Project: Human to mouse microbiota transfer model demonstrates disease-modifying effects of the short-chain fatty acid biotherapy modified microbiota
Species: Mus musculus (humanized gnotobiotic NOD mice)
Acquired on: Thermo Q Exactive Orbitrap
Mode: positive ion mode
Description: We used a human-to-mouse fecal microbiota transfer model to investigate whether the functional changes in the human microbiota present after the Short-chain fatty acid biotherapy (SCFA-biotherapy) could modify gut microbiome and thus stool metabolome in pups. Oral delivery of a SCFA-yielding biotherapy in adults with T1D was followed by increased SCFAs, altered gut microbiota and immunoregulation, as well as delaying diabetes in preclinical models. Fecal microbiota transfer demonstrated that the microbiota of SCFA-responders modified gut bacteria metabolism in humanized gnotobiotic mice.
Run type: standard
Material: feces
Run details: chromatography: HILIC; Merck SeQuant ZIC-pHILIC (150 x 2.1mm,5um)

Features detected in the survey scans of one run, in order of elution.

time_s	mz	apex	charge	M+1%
618	341.0865	9.0e4	-	-
619	396.8718	1.0e5	-	-
620	224.1861	1.4e5	-	-
620	418.8492	1.4e5	-	-
620	260.0940	1.1e5	-	-
620	186.9125	1.0e5	-	-
620	402.1616	9.4e4	-	-
621	702.4968	1.4e5	-	-
621	402.0162	1.0e5	-	-
621	170.0816	9.7e4	-	-
622	212.0563	2.4e5	-	-
622	212.1757	1.5e5	-	-
622	234.0215	1.1e5	-	-
623	212.1298	4.3e5	-	-
623	198.1858	1.2e5	-	-
623	126.0552	1.0e5	-	-
624	546.7953	1.2e5	-	-
624	401.2484	1.0e5	-	-
625	278.2121	1.8e5	-	-
625	317.1727	1.0e5	-	-
625	212.0111	9.8e4	-	-
625	424.0254	9.2e4	-	-
626	210.1147	4.4e5	-	-
626	195.0718	3.2e5	-	-
626	209.1187	1.9e5	-	-
626	679.5724	1.3e5	-	-
626	127.0868	1.0e5	-	-
627	352.8766	1.2e5	-	-
628	237.1965	3.4e5	-	-
628	139.0982	2.6e5	-	-
628	362.0235	2.2e5	-	-
628	654.8297	1.9e5	-	-
628	312.1283	1.3e5	-	-
628	166.1080	1.3e5	-	-
628	215.1758	1.0e5	-	-
629	471.3509	2.5e5	-	-
629	570.8483	2.2e5	-	-
629	165.0653	2.2e5	-	-
629	125.1076	1.2e5	-	-
630	252.9288	3.9e5	-	-
630	144.0658	2.1e5	-	-
630	173.0811	1.4e5	-	-
631	204.2050	3.0e5	-	-
631	220.1339	2.4e5	-	-
631	343.3068	2.3e5	-	-
631	256.0594	2.2e5	-	-
631	213.1783	1.8e5	-	-
631	423.0834	1.8e5	-	-
631	365.2078	1.8e5	-	-
631	165.0549	1.7e5	-	-
631	352.2535	1.7e5	-	-
631	552.8124	1.4e5	-	-
631	274.9358	1.4e5	-	-
631	168.0687	1.0e5	-	-
632	142.1172	3.1e5	-	-
632	342.2660	2.1e5	-	-
632	290.8848	1.6e5	-	-
632	456.3523	1.4e5	-	-
632	212.0146	1.4e5	-	-
633	144.1022	4.9e5	-	-
633	348.7737	2.2e5	-	-
633	334.8660	1.8e5	-	-
633	277.7320	1.7e5	-	-
633	316.1888	1.6e5	-	-
633	171.1020	1.6e5	-	-
633	307.2134	1.5e5	-	-
633	166.9750	1.5e5	-	-
633	118.0652	1.1e5	-	-
634	225.1966	2.0e5	-	-
634	379.2377	1.4e5	-	-
634	472.3799	1.3e5	-	-
634	92.0426	1.3e5	-	-
635	145.0499	3.8e5	-	-
635	196.1068	1.9e5	-	-
635	193.1350	1.8e5	-	-
635	127.0868	1.4e5	-	-
635	100.1123	4.9e5	-	-
635	102.0912	4.7e5	-	-
635	679.4519	1.5e5	-	-
635	452.3573	1.5e5	-	-
636	694.8482	2.3e5	-	-
636	212.1761	1.8e5	-	-
636	235.1178	1.7e5	-	-
636	373.2587	1.5e5	-	-
636	343.1545	1.3e5	-	-
636	186.9442	1.0e5	-	-
637	133.0650	4.5e5	-	-
637	204.0514	3.0e5	-	-
637	213.1240	2.1e5	-	-
637	800.8134	1.9e5	-	-
637	196.0881	1.6e5	-	-
637	231.1339	1.4e5	-	-
637	246.1337	1.4e5	-	-
638	100.0758	2.3e5	-	-
638	462.3501	2.2e5	-	-
639	261.0886	3.0e5	-	-
639	148.0396	1.4e5	-	-
639	392.2877	1.3e5	-	-
640	552.8126	1.4e5	-	-
640	215.1758	1.1e5	-	-
641	228.1233	1.8e5	-	-
641	158.0968	1.5e5	-	-
641	348.2578	1.3e5	-	-
641	203.1075	1.2e5	-	-
641	413.7915	1.2e5	-	-
641	118.0653	1.2e5	-	-
642	173.0813	1.2e5	-	-
642	129.1025	1.0e5	-	-
642	125.1075	9.4e4	-	-
643	88.0757	2.9e5	-	-
643	163.1332	1.1e5	-	-
643	142.1228	1.0e5	-	-
644	183.0658	1.2e5	-	-
644	111.0555	1.1e5	-	-
644	262.1443	1.0e5	-	-
645	136.0219	1.9e5	-	-
645	212.0333	1.9e5	-	-
645	236.1810	1.9e5	-	-
645	654.8296	1.7e5	-	-
645	480.8222	8.9e4	-	-
646	272.1070	1.9e5	-	-
646	238.1439	1.3e5	-	-
646	350.2679	1.2e5	-	-
646	198.1859	1.2e5	-	-
646	131.0342	1.0e5	-	-
646	252.0486	1.0e5	-	-
646	256.1658	9.2e4	-	-
647	212.0561	2.4e5	-	-
647	340.3282	2.0e5	-	-
647	414.8507	1.4e5	-	-
647	210.1496	1.2e5	-	-
647	192.1681	9.9e4	-	-
647	442.9022	9.2e4	-	-
647	418.8495	9.0e4	-	-
648	702.4983	1.1e5	-	-
649	248.1498	3.4e5	-	-
649	352.8762	1.3e5	-	-
649	88.0394	1.3e5	-	-
649	89.1074	9.2e4	-	-
650	212.0790	5.1e5	-	-
650	356.0724	2.6e5	-	-
650	192.0248	1.5e5	-	-
650	150.0271	1.2e5	-	-
650	180.1029	1.1e5	-	-
650	118.0501	9.5e4	-	-
650	253.9237	9.4e4	-	-
651	217.0702	2.0e5	-	-
651	472.3784	1.4e5	-	-
651	732.8019	1.2e5	-	-
651	158.1179	1.1e5	-	-
653	290.0861	3.5e5	-	-
653	149.0642	3.0e5	-	-
653	738.8126	1.5e5	-	-
653	332.1867	1.0e5	-	-
653	157.0288	9.0e4	-	-
654	306.0604	2.0e5	-	-
654	530.1243	1.9e5	-	-
655	130.0865	1.6e5	-	-
655	250.1893	1.1e5	-	-
655	393.3125	8.9e4	-	-
655	724.8170	1.2e5	-	-
655	427.1842	1.0e5	-	-
655	357.2832	8.9e4	-	-
656	592.8306	8.9e4	-	-
657	182.1908	1.3e5	-	-
657	174.1130	1.2e5	-	-
658	132.1196	5.3e5	-	-
658	212.1294	4.4e5	-	-
658	212.0679	2.5e5	-	-
658	373.2585	1.3e5	-	-
658	179.1073	1.3e5	-	-
658	184.1451	1.0e5	-	-
659	170.0428	4.6e5	-	-
659	170.0580	1.6e5	-	-
659	372.2486	1.4e5	-	-
659	171.1020	1.1e5	-	-
660	343.1898	4.6e5	1	19
660	133.0998	2.5e5	-	-
660	100.1122	2.4e5	-	-
660	97.0649	1.6e5	-	-
660	216.0587	1.5e5	-	-
660	158.0968	1.3e5	-	-
660	282.0305	1.1e5	-	-
660	317.1718	9.5e4	-	-
660	185.2021	9.1e4	-	-
660	402.0160	8.8e4	-	-
661	358.8943	1.3e5	-	-
661	261.0902	1.2e5	-	-
661	226.1808	1.2e5	-	-
661	171.1208	1.2e5	-	-
661	131.1626	1.1e5	-	-
661	130.9580	9.4e4	-	-
662	132.0919	3.7e5	-	-
662	389.1285	2.1e5	-	-
662	187.0697	1.7e5	-	-
662	132.0616	1.6e5	-	-
662	508.8475	1.5e5	-	-
662	564.8364	1.3e5	-	-
662	172.0973	1.3e5	-	-
662	171.1055	8.9e4	-	-
663	132.0831	5.0e5	-	-
663	268.1914	1.2e5	-	-
663	679.4519	1.2e5	-	-
663	169.0867	1.1e5	-	-
663	352.8763	9.5e4	-	-
664	210.1126	1.4e5	-	-
664	238.1443	1.3e5	-	-
665	119.0898	1.8e5	-	-
665	179.0456	1.6e5	-	-
666	188.0923	1.2e5	-	-
667	347.1209	4.0e5	-	-
667	132.1225	1.5e5	-	-
667	236.1808	1.2e5	-	-
667	128.1072	1.1e5	-	-
667	212.1805	1.1e5	-	-
668	413.0930	2.6e5	-	-
668	212.1346	2.4e5	-	-
668	149.1176	1.9e5	-	-
669	212.0789	5.1e5	-	-
669	222.1129	4.4e5	-	-
669	191.9906	3.4e5	-	-
669	128.0821	2.4e5	-	-
669	212.0153	1.8e5	-	-
669	111.0555	1.5e5	-	-
669	127.0869	1.5e5	-	-
669	129.0661	1.5e5	-	-
669	145.0976	1.4e5	-	-
669	125.1075	1.3e5	-	-
669	162.0222	1.1e5	-	-
669	158.1656	1.1e5	-	-
669	157.0975	1.0e5	-	-
669	340.0962	9.6e4	-	-
670	212.0625	3.5e5	-	-
670	132.9650	9.7e4	-	-
670	173.1290	9.7e4	-	-
671	308.1860	2.7e5	-	-
671	212.1730	1.3e5	-	-
672	150.0221	1.8e5	-	-
672	193.0955	1.5e5	-	-
672	106.0864	1.4e5	-	-
672	326.2816	1.1e5	-	-
673	121.0398	4.0e5	-	-
673	198.0336	2.0e5	-	-
673	277.7313	1.3e5	-	-
673	178.9694	1.2e5	-	-
673	192.1482	1.2e5	-	-
673	198.9983	1.2e5	-	-
673	480.8538	9.0e4	-	-
674	212.1230	4.0e5	-	-
674	340.2170	3.7e5	2	45
674	195.1133	2.3e5	-	-
674	166.9754	1.5e5	-	-
674	679.5724	1.2e5	-	-
674	350.2677	1.2e5	-	-
674	149.9984	5.4e5	-	-
674	112.0507	5.2e5	-	-
674	108.9552	4.8e5	-	-
674	88.0757	2.9e5	-	-
674	100.1120	1.8e5	-	-
674	347.9309	1.7e5	-	-
674	102.0551	1.6e5	-	-
674	379.2381	1.5e5	-	-
674	208.1702	1.4e5	-	-
675	187.0582	4.0e5	-	-
675	153.9978	2.6e5	-	-
675	281.9597	2.4e5	-	-
675	184.0643	2.2e5	-	-
675	140.0481	1.6e5	-	-
675	279.9602	1.5e5	-	-
675	219.9851	1.2e5	-	-
675	155.1293	1.2e5	-	-
675	422.1826	1.2e5	-	-
676	148.0003	2.5e5	-	-
676	206.1393	2.3e5	-	-
676	134.9710	1.8e5	-	-
676	106.9560	1.8e5	-	-
676	149.0010	1.7e5	-	-
676	171.1020	1.4e5	-	-
676	221.1174	1.2e5	-	-
676	170.1292	1.1e5	-	-
677	340.3031	2.4e5	-	-
677	211.0951	1.7e5	-	-
677	452.3566	1.5e5	-	-
677	132.0658	1.2e5	-	-
677	198.1857	1.0e5	-	-
678	172.1701	1.4e5	-	-
678	189.1127	1.1e5	-	-
679	166.1079	2.7e5	-	-
680	261.1215	1.3e5	-	-
680	251.0547	1.2e5	-	-
680	118.0653	1.0e5	-	-
681	648.8172	9.6e4	-	-
682	155.1182	1.5e5	-	-
682	285.2415	1.4e5	-	-
682	182.1908	1.1e5	-	-
682	210.1499	1.0e5	-	-
683	302.5654	2.0e5	-	-
684	235.6889	1.2e5	-	-
684	173.0813	1.0e5	-	-
685	355.2236	2.4e5	-	-
686	138.0151	4.3e5	-	-
686	88.0758	2.8e5	-	-
686	244.1118	1.6e5	-	-
686	144.0659	1.5e5	-	-
687	208.1337	2.8e5	-	-
687	679.4521	1.5e5	-	-
687	238.1441	1.3e5	-	-
688	212.1759	1.7e5	-	-
689	107.9669	1.5e5	-	-
689	358.8934	1.3e5	-	-
689	552.8125	9.9e4	-	-
690	93.0573	4.7e5	-	-
690	92.0494	2.0e5	-	-
690	213.1782	1.8e5	-	-
690	203.1073	1.3e5	-	-
691	88.0758	2.8e5	-	-
691	105.0740	1.7e5	-	-
691	118.0501	1.5e5	-	-
691	106.0864	1.2e5	-	-
692	89.0710	4.2e5	-	-
692	160.0372	2.3e5	-	-
692	276.0499	2.3e5	-	-
692	231.1343	1.6e5	-	-
692	508.8469	1.5e5	-	-
693	138.0964	4.4e5	-	-
693	372.2483	1.5e5	-	-
693	136.9503	1.4e5	-	-
693	297.9131	1.1e5	-	-
693	245.1864	4.0e5	-	-
693	319.8957	2.9e5	-	-
693	212.0171	1.4e5	-	-
694	170.1289	1.2e5	-	-
694	203.9562	1.2e5	-	-
694	142.1227	1.0e5	-	-
695	228.1233	1.4e5	-	-
696	211.1812	3.7e5	-	-
696	253.9237	2.5e5	-	-
696	405.2000	1.8e5	-	-
696	149.1177	1.5e5	-	-
696	425.8599	1.5e5	-	-
696	262.1442	1.3e5	-	-
696	362.0229	1.2e5	-	-
696	480.8211	1.1e5	-	-
697	218.1392	4.9e5	-	-
697	357.0248	1.9e5	-	-
697	225.1965	1.6e5	-	-
697	171.1021	1.1e5	-	-
699	340.3026	3.2e5	-	-
699	343.3066	2.1e5	-	-
699	778.8313	1.8e5	-	-
699	171.1209	1.3e5	-	-
699	240.1429	1.1e5	-	-
699	157.0976	1.1e5	-	-
699	732.7965	1.0e5	-	-
699	332.2581	9.3e4	-	-
700	212.0572	4.5e5	-	-
700	352.8765	1.7e5	-	-
700	128.0820	1.3e5	-	-
700	365.2073	1.2e5	-	-
700	862.8110	1.0e5	-	-
701	212.1123	4.2e5	-	-
701	185.0650	2.4e5	-	-
701	340.1924	1.6e5	-	-
701	121.0398	1.1e5	-	-
701	171.1055	1.0e5	-	-
701	148.0395	9.6e4	-	-
701	245.1504	9.2e4	-	-
702	118.0500	1.5e5	-	-
702	154.0725	1.5e5	-	-
703	234.1853	1.4e5	-	-
703	197.1290	1.1e5	-	-
703	564.8344	1.1e5	-	-
703	676.8143	9.2e4	-	-
704	134.0814	1.0e5	-	-
704	135.0441	9.9e4	-	-
705	212.0789	4.8e5	-	-
705	674.8392	1.4e5	-	-
705	307.2128	1.2e5	-	-
705	679.4519	1.1e5	-	-
705	183.1022	1.1e5	-	-
705	226.9368	9.7e4	-	-
705	173.0810	9.4e4	-	-
706	100.1123	2.4e5	-	-
706	132.9651	1.2e5	-	-
706	133.0651	1.1e5	-	-
707	96.9574	2.7e5	-	-
707	180.1025	2.0e5	-	-
708	88.0756	2.7e5	-	-
708	476.3294	1.9e5	-	-
708	340.3274	1.7e5	-	-
708	210.1497	1.4e5	-	-
708	212.1818	1.1e5	-	-
708	120.0657	9.4e4	-	-
708	130.9582	9.3e4	-	-
708	418.8486	9.1e4	-	-
708	186.9128	8.9e4	-	-
709	232.1549	1.7e5	-	-
709	158.0815	1.3e5	-	-
709	326.2810	1.1e5	-	-
710	215.0946	3.3e5	-	-
